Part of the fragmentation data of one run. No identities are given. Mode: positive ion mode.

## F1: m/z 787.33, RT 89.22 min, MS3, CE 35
297.033:61 311.511:50 423.365:48 490.985:52 507.474:49 595.161:100 639.440:23 683.563:74 699.609:27 768.526:25

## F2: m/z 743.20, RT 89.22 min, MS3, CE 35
264.882:37 308.944:31 311.407:27 315.170:45 325.019:23 359.191:60 601.495:36 611.491:20 639.587:100 714.849:18

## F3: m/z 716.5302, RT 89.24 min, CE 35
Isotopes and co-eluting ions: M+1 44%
210.944:12 331.351:12 335.301:15 367.256:41 372.110:11 404.837:17 423.355:40 426.484:13 506.588:42 509.716:40 513.922:18 544.381:31 551.688:23 578.662:49 590.580:30 601.488:15 605.481:22 606.522:19 617.894:34 686.104:11 699.628:100 700.597:73

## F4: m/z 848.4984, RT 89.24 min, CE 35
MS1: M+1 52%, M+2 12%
309.057:5 373.308:9 397.362:5 416.853:4 419.186:4 549.010:3 591.336:4 592.656:4 688.656:4 689.467:4 690.605:5 727.190:24 730.508:17 743.395:5 747.342:6 787.222:4 794.547:6 811.516:5 812.438:21 829.660:17 830.756:50 831.474:100

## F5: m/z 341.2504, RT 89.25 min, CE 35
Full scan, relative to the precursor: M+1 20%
187.050:2 305.289:4 323.353:100

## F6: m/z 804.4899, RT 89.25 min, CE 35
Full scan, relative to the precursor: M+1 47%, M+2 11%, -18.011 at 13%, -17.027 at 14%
309.141:4 311.185:3 373.060:12 416.896:7 447.423:5 506.739:4 529.374:5 549.045:3 593.373:3 595.092:3 637.145:4 645.491:5 654.551:7 663.414:3 672.581:3 683.319:9 743.285:11 759.259:3 768.742:14 785.527:3 786.582:22 787.373:100

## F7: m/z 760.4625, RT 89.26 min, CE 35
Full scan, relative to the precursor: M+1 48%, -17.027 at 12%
225.131:2 311.297:3 329.049:2 373.170:5 447.171:3 491.275:2 507.455:4 592.910:2 595.241:4 637.189:3 639.360:11 655.047:3 699.382:4 724.251:2 725.302:2 742.653:8 743.344:100

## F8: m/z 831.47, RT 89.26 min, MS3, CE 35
235.318:17 249.480:17 277.145:29 279.209:8 293.174:8 329.180:6 373.331:34 396.885:7 400.779:45 401.590:6 463.486:21 491.237:14 591.704:28 639.116:6 655.570:45 683.533:6 712.489:9 727.134:38 730.532:17 787.393:10 789.837:17 812.494:100

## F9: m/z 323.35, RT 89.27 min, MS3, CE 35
120.933:6 130.854:10 134.952:7 149.196:8 152.992:6 155.231:5 157.014:7 165.160:9 169.072:32 170.902:6 179.077:7 183.086:85 197.054:39 203.117:7 211.050:10 235.047:5 245.178:27 247.186:35 265.115:6 287.132:20 295.357:8 305.265:100

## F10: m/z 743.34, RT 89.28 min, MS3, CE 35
317.199:30 329.094:25 373.358:24 417.282:100 434.791:8 639.390:26 699.146:8

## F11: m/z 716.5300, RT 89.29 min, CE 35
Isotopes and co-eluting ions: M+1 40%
251.167:4 277.141:3 309.313:3 333.324:7 349.121:3 375.209:2 401.234:2 454.814:2 506.397:9 559.637:2 575.661:2 595.421:4 600.044:3 608.377:2 612.513:2 640.455:6 660.248:5 697.487:2 699.229:100

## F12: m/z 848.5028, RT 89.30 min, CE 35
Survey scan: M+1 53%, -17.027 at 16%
353.219:2 373.293:6 593.266:2 681.328:2 689.529:5 690.482:4 727.409:13 730.365:12 743.260:4 787.042:4 811.595:7 812.627:10 829.514:11 830.636:22 831.384:100

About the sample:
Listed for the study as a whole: food metagenome, blank sample
MS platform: LTQ-FT (Thermo Fisher Scientific)
Sample: food: Tofu; organism: food metagenome
Study: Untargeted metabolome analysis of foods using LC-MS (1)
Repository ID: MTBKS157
